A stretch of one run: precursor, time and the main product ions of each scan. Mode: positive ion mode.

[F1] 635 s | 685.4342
# major
615.4990	685.4344
# moderate
616.5015
# minor
124.0895	159.0654	202.1829	314.2682	323.1240	336.2477	505.3418	575.6141	600.5238	616.4185	617.4979	617.5381	683.3278

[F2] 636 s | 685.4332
# major
615.4944	685.4352
# moderate
616.4973
# minor
123.1193	150.0994	207.1330	247.1070	325.2178	337.2675	393.4242	419.2434	617.5142

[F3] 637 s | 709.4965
# major
641.5118	642.5128
# moderate
495.2652	551.3221
# minor
111.1037	207.1380	271.1714	300.3322	303.2250	337.2659	359.2458	496.2781	552.3187	607.3853	608.3916	643.5161	663.4484	664.4628

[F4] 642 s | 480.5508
# major
480.5472
# moderate
146.0875	282.3111
# minor
137.0629	177.0968	179.1790	247.1001	256.3054	256.8495	281.2948	298.2939	301.3300	328.3601	329.2388	343.2299	352.4035	477.4455	478.4431

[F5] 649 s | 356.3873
# major
354.4092
# moderate
356.3841
# minor
167.1069	202.0272	244.2620	245.2599	254.2900	268.3021	273.2974	338.3681

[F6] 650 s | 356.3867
# major
354.4077
# moderate
310.3426
# minor
128.1406	144.1716	212.2296	214.0999	226.2554	228.2608	244.2672	254.2804	255.2920	268.3033	286.3137	286.9988	287.1200	311.3441	317.1670	356.3906

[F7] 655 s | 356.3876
# major
300.3234	354.4092
# moderate
282.3164	301.3266	310.3456
# minor
156.1707	201.1248	212.2372	268.2988	273.2746	311.3352	315.1794	356.3893

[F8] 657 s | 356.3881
# major
300.3260
# moderate
282.3144	301.3279	310.3433	354.4092
# minor
283.3185	302.3344	311.3456	356.3875

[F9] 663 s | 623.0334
# major
540.0093	623.0273
# moderate
287.9531	289.9458	290.9282	300.3264	349.9638	393.9746	413.9698	415.9716	455.9855	475.9798	477.9838	558.0182	620.6965
# minor
331.9526	457.9808	541.0084

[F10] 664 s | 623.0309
# major
540.0093	623.0306
# moderate
245.9361	289.9431	300.3326	311.9444	331.9483	352.9502	393.9657	413.9794	415.9723	455.9825	475.9883	477.9883	478.9786	541.0121	558.0170	620.6974

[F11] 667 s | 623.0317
# major
477.9952	540.0057	623.0327
# moderate
247.9291	269.9392	274.9326	289.9457	300.3249	329.9542	331.9518	393.9678	413.9745	415.9613	455.9886	475.9937	494.0049	558.0169	620.7007

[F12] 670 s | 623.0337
# major
540.0056	623.0314
# moderate
289.9423	300.3239	329.9619	349.9601	353.9517	393.9688	413.9952	455.9879	475.9983	477.9908	478.9797	541.0025	558.0217	620.7081
# minor
331.9551	351.9634

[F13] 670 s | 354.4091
# major
354.4079
# moderate
310.3455
# minor
118.9709	120.9900	159.0394	234.1862	243.1731	279.1694	282.3197	300.3351	352.3634

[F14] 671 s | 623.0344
# major
540.0048	623.0329
# moderate
291.9318	300.3280	373.9627	393.9709	413.9715	455.9898	475.9915	477.9867	558.0184	620.7006
# minor
125.9941	353.9474	354.9387	541.0026	559.0096	620.6289

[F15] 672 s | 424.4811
# major
424.4856
# moderate
256.2981	282.3171	338.3765
# minor
163.1438	171.1240	217.0505	269.0981	270.2868	300.3214

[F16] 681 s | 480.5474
# major
480.5474
# moderate
356.3837
# minor
169.0527	175.0380	228.2617	236.1382	242.9345	282.3201	300.3252

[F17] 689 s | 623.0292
# major
477.9904	540.0076	623.0278
# moderate
292.9218	300.3262	301.3310	351.9586	393.9696	413.9755	415.9623	455.9861	457.9892	475.9974	558.0095	620.7113
# minor
208.9861	620.4116	621.4008

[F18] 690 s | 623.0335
# major
477.9907	540.0049	623.0311
# moderate
290.9286	300.3242	331.9523	351.9608	393.9643	413.9764	415.9720	455.9781	541.0089	558.0212	620.7064
# minor
225.9317	284.3289	416.9727	621.4508

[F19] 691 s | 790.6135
# major
722.6306
# moderate
420.2715	421.2760	723.6371	724.6390
# minor
120.9908	135.9681	176.0346	187.0360	398.2867	722.5115

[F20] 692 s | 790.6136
# major
722.6262	723.6291
# moderate
420.2659
# minor
111.1034	120.9865	176.0332	209.0907	221.1253	380.2830	420.1600	421.2807	437.1942	723.5360	724.6182

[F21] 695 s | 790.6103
# major
722.6206
# moderate
187.0391	420.2694	723.6199
# minor
421.2726	547.3765	724.6207	787.5255	788.5860

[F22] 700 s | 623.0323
# major
540.0080	558.0150	620.7040	623.0314
# moderate
270.0020	300.3260	329.9510	331.9542	336.9560	353.9542	393.9773	395.9635	413.9808	455.9886	475.9938	477.9872	536.6187	541.0272

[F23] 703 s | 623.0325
# major
540.0018	620.7075	623.0279
# moderate
204.9764	285.9503	300.3253	351.9585	393.9703	413.9803	415.9736	416.9656	455.9871	475.9974	477.9896	541.0109	558.0156
# minor
309.9555	604.6353

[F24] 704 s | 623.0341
# major
540.0059	623.0314
# moderate
247.9320	300.3206	393.9636	413.9773	415.9696	455.9887	475.9952	477.9926	494.0052	541.0103	558.0193	620.6257	620.6989
# minor
300.2934	435.9803	457.9892

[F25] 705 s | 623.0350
# major
540.0084	623.0367
# moderate
269.9379	289.9485	300.3223	329.9591	331.9462	351.9636	393.9691	413.9791	415.9755	455.9268	455.9854	475.9902	478.0052	541.0128	558.0295	620.7094

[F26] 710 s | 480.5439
# major
480.5471
# moderate
328.3586
# minor
195.1016	256.3016	282.3070	284.3369	287.2761	300.2985	300.3274	324.3495	338.3759	349.2059	356.3865	357.3947	478.4978

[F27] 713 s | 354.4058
# major
354.4097
# minor
311.3625

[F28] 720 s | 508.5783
# major
508.5792
# moderate
356.3863
# minor
272.2936	284.3309	338.3789	339.3863	341.3959	357.3913	506.5656

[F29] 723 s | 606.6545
# major
606.6525
# minor
109.0986	125.1341	160.9818	207.1160	267.2750	283.3247	296.3306	328.3550	335.1827	352.3947	405.2545	562.9525	564.4868	592.6879

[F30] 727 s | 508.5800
# major
508.5792
# moderate
356.3872
# minor
256.2975	257.3039	272.2961	284.3310	338.3765	339.3829	340.3840	357.3914	506.5637

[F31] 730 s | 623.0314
# major
540.0063	623.0305
# moderate
289.9442	331.9507	393.9693	413.9745	415.9735	455.9886	475.9913	477.9879	541.0092	558.0179	620.7046
# minor
125.9931	351.9527	395.9678	457.9798	478.9894

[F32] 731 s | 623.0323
# major
540.0052	623.0330
# moderate
331.9510	393.9743	413.9738	415.9738	455.9858	475.9920	477.9926	541.0110	558.0155	620.7077
# minor
289.9465	291.9402	351.9622	353.9557	478.9856	620.6301

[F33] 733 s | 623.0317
# major
540.0062	623.0320
# moderate
329.9639	331.9523	393.9685	413.9770	415.9713	455.9942	475.9963	477.9870	541.0092	558.0176	620.7020
# minor
216.9226	226.9536	291.9453	457.9747	478.9920

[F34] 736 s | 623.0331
# major
540.0040	623.0308
# moderate
158.9632	331.9536	393.9669	413.9726	415.9726	455.9845	475.9901	477.9867	558.0155
# minor
226.9532	267.9376	287.9482	351.9597	478.9850	541.0034	620.6981

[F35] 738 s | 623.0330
# major
540.0057	623.0303
# moderate
226.9503	331.9527	351.9567	393.9701	413.9766	415.9742	455.9849	475.9961	477.9884	541.0058	558.0161
# minor
125.9941	290.9223	311.9464	353.9542	457.9861

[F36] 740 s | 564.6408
# major
564.6450
# moderate
158.9632	226.9525
# minor
227.9519	312.3767	335.7955	419.0867	422.8950	501.1823

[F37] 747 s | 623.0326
# major
540.0049	623.0325
# moderate
331.9551	393.9695	413.9767	415.9728	455.9879	475.9931	477.9884	541.0084	558.0168
# minor
289.9441	329.9575	333.9477	351.9589	353.9557	373.9625	395.9610

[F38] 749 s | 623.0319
# major
540.0065	623.0312
# moderate
331.9546	393.9699	413.9784	415.9734	455.9882	475.9925	477.9914	541.0090	558.0185
# minor
289.9441	290.9281	291.9415	351.9595	353.9554	373.9658	457.9836

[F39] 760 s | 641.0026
# major
602.0275
# moderate
250.9349	256.9235	344.8706	354.0819	433.2634	455.7302	495.0238	518.0001	531.1911	539.9983	550.7512	603.0252	618.7182	622.0266	623.0278	637.9752	641.0098

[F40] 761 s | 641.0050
# major
602.0228
# moderate
398.0995	603.0161	622.0314
# minor
214.9205	276.9634	284.9170	287.9546	460.7560	474.6924	498.8214	514.6185	516.2530	540.0438	582.0034	583.3601	586.3542	601.9654

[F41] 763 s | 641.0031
# major
602.0204
# moderate
250.9330	540.0074	582.0078	603.0339
# minor
282.8925	407.0937	412.8612	443.8860	455.2035	482.3303	513.7759	517.9957	558.0146	600.6779	604.0222	622.0317	636.8475

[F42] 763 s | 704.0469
# major
644.0145
# moderate
602.0178	622.0349	645.0129
# minor
331.2091	381.9143	427.4759	441.7436	495.7686	498.0431	558.0110	561.6176	582.0172	620.9777	623.0386	637.9679	662.6721	698.0203

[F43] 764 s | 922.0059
# major
922.0148
# moderate
602.0323	622.0303
# minor
247.9110	301.0992	506.8509	562.7536	613.7124	621.9568	623.0024	688.0635	706.0063	721.9199	749.2647	759.5644	760.3965	802.7451	819.2664

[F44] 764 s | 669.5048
# major
622.0334
# moderate
602.0289	623.0325
# minor
201.0187	250.9429	274.1084	477.9702	500.6564	500.7130	520.7224	521.9121	540.0099	570.6823	583.0135	601.9476	603.0416	640.9939	641.5126

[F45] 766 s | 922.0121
# major
922.0114
# moderate
622.0356
# minor
267.9946	477.8031	553.0270	560.9468	591.3812	602.0153	623.0533	636.1706	705.9780	713.9850	722.0262	751.6484	799.7422	816.2516

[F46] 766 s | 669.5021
# major
602.0209	622.0264
# moderate
540.0076	603.0276	623.0316	640.9850
# minor
135.0640	307.9223	443.1743	472.1795	499.3851	520.0112	549.9517	554.2115	572.8631	593.8169	621.9539	668.0004

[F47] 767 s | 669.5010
# major
622.0283
# moderate
602.0287	623.0314	641.0065
# minor
99.0382	248.9702	285.1868	477.9925	582.0013	583.0231	601.9636	603.0025	623.0862	624.0239	624.0655	638.9696	640.0400	642.5023

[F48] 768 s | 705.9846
# major
644.0092
# moderate
602.0197	622.0275	645.0140	705.9804
# minor
181.0089	227.1595	529.7314	533.8000	582.0311	594.8274	599.9669	603.0316	605.8243	641.9948	645.4299	700.6397	703.9726

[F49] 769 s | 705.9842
# major
644.0143
# moderate
602.0220	622.0488	645.0067	685.9694	705.9841
# minor
302.9602	364.0204	396.4883	454.5520	500.6553	512.3195	540.0057	573.9583	599.9730	619.9843	623.8931	639.0115

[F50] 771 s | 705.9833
# major
602.0244	644.0123	705.9813
# moderate
622.0313	645.0096	685.9766
# minor
470.4100	511.8014	517.9730	572.6818	573.3492	582.0195	603.0280	604.1165	619.9590	639.6829	657.9810	677.9934

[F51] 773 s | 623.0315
# major
540.0060	623.0320
# moderate
331.9534	393.9706	413.9778	415.9736	455.9876	475.9951	477.9886	541.0086	558.0170
# minor
289.9428	291.9396	351.9607	353.9554	373.9622	395.9655	457.9840

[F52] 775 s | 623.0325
# major
540.0060	623.0317
# moderate
331.9527	393.9708	413.9760	415.9732	455.9878	475.9933	477.9880	541.0070	558.0157
# minor
289.9439	291.9384	351.9597	353.9555	373.9636	457.9835	478.9880

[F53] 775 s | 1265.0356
# major
644.0128
# moderate
622.0287	645.0092
# minor
592.4037	645.2916	645.7806	645.9977	741.7892	796.8596	803.1773	812.4358	828.4216	836.3724	879.7734	909.5699	924.9445	1011.1924

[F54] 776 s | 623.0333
# major
540.0078	623.0341
# moderate
331.9554	393.9716	413.9777	415.9724	455.9885	475.9955	477.9912	541.0100	558.0192
# minor
287.9484	289.9435	291.9384	351.9619	353.9562	457.9836	478.9889

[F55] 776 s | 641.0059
# major
602.0231
# moderate
603.0227	641.0036
# minor
184.9834	361.8605	371.9635	455.9862	477.9869	499.9987	520.0009	540.0141	542.0126	543.9023	582.0226	604.0200	619.9630	622.0375	631.4948

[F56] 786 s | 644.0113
# major
602.0217	644.0132
# moderate
455.9771	582.0118	603.0294
# minor
246.9180	351.9687	480.9954	483.1165	517.9866	539.9129	539.9949	541.9973	562.0089	599.9421	613.9645	619.9537	637.9715

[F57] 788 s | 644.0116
# major
602.0244	644.0169
# moderate
540.0031	553.9604	582.0172	603.0432
# minor
113.0381	125.9932	455.9931	477.9883	479.9926	498.0143	518.0118	542.0062	602.9714	604.0350	619.9731	622.0320

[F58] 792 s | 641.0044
# major
602.0244
# moderate
582.0084	603.0261	640.9948
# minor
254.9212	352.9366	355.1173	455.9971	478.9831	510.8127	538.0143	540.0128	541.9981	600.7395	602.9810	619.9788	622.0445	637.9708

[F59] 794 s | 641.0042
# major
602.0193
# moderate
603.0386	604.0350	640.9980
# minor
282.0607	305.3091	338.2026	436.0128	503.2001	517.9281	517.9692	520.0093	528.7813	539.9929	557.1113	562.0115	582.0297	637.9699

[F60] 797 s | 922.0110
# major
922.0080
# moderate
622.0338
# minor
249.0430	301.0529	507.9415	512.7609	524.8394	566.9664	602.0515	623.0313	789.9863

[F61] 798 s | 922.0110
# major
922.0163
# moderate
622.0302
# minor
299.1677	301.0682	602.0081	644.0041

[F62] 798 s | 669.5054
# major
622.0276
# moderate
540.0092	602.0177	623.0406
# minor
370.0059	504.7609	549.9689	558.0322	566.7935	601.9498	603.0227	622.9893	624.0366	633.9410	637.9537	637.9874	639.4728	648.9844

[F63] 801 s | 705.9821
# major
644.0118
# moderate
602.0239	645.0129	686.9767	705.9875
# minor
309.9483	518.0112	537.9802	582.0173	603.0254	622.0243	640.9786	643.9407	685.9731

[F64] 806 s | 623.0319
# major
540.0046	623.0308
# moderate
331.9540	393.9705	413.9776	415.9720	455.9872	475.9919	477.9893	541.0089	558.0165
# minor
269.9371	289.9431	333.9487	351.9591	353.9547	457.9824	559.0212

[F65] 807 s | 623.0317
# major
540.0055	623.0314
# moderate
331.9539	393.9701	413.9754	415.9720	455.9870	475.9930	477.9891	541.0072	558.0172
# minor
289.9432	291.9394	333.9490	351.9595	395.9656	457.9836	478.9902

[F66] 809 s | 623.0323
# major
540.0063	623.0322
# moderate
331.9528	393.9698	413.9775	415.9733	455.9866	475.9944	477.9898	541.0078	558.0161
# minor
269.9357	289.9439	290.9259	351.9604	353.9562	457.9832	478.9858

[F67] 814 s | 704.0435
# major
644.0110
# moderate
602.0278	645.0154
# minor
109.9982	308.9858	337.2152	456.9871	514.7992	561.0126	562.0118	582.0078	582.0515	583.0231	622.0638	646.0182	657.9631	685.9833	686.9782

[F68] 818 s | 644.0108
# major
602.0228	644.0146
# moderate
455.9864	603.0256
# minor
248.9770	331.9737	353.9622	477.0008	517.9977	519.9937	542.0098	581.9965	619.9420	620.9847	622.0406	637.9593	641.0161	641.9779

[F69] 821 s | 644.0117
# major
602.0211	644.0113
# moderate
603.0203
# minor
132.0006	301.2112	344.2603	352.9473	393.9674	423.0388	455.9904	496.0064	514.7752	517.9967	524.0042	538.0056	582.0347	604.0335	637.9738

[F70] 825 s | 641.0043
# major
602.0188
# moderate
603.0375	641.0040
# minor
277.2082	316.9956	455.9981	480.9733	490.6875	517.9846	519.9992	538.0161	539.9320	561.9916	582.0078	601.8616	622.0345	630.9938	637.9641

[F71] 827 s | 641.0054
# major
602.0244
# moderate
603.0345	640.9978
# minor
136.0409	346.1292	435.9840	455.9909	472.8264	518.0036	540.0139	563.7015	602.9789	604.0313	638.0004

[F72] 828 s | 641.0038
# major
602.0240
# moderate
603.0192
# minor
101.9790	331.2098	539.9867	582.0217	583.0004	604.0236	622.0387	631.4955

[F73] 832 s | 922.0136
# major
922.0071
# moderate
644.0087
# minor
174.9943	177.0489	278.7507	286.9998	301.1697	355.1226	432.8852	454.9370	622.0157	756.9625	777.0551	789.9882

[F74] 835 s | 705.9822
# major
644.0122	705.9887
# moderate
602.0238	603.0299	622.0305	685.9792
# minor
188.0068	363.9023	371.1270	455.9834	503.5752	538.0043	582.0038	591.9973	643.8587	645.0157

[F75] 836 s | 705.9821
# major
602.0244	644.0117
# moderate
582.0123	645.0146	705.9753
# minor
112.9948	265.9169	331.2110	555.9755	562.0060	603.0226	643.8826	644.9355	657.9860	665.9714	685.9371	685.9783	703.9781

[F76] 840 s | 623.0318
# major
540.0057	623.0312
# moderate
331.9547	393.9698	413.9763	415.9714	455.9872	475.9937	477.9889	541.0085	558.0162
# minor
289.9447	290.9281	333.9473	351.9605	353.9556	395.9667	457.9843

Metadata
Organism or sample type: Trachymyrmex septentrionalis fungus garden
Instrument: maXis
Extract: dichloromethane:methanol 2:1
Method: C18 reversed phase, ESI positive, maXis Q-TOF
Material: fungus garden
Project: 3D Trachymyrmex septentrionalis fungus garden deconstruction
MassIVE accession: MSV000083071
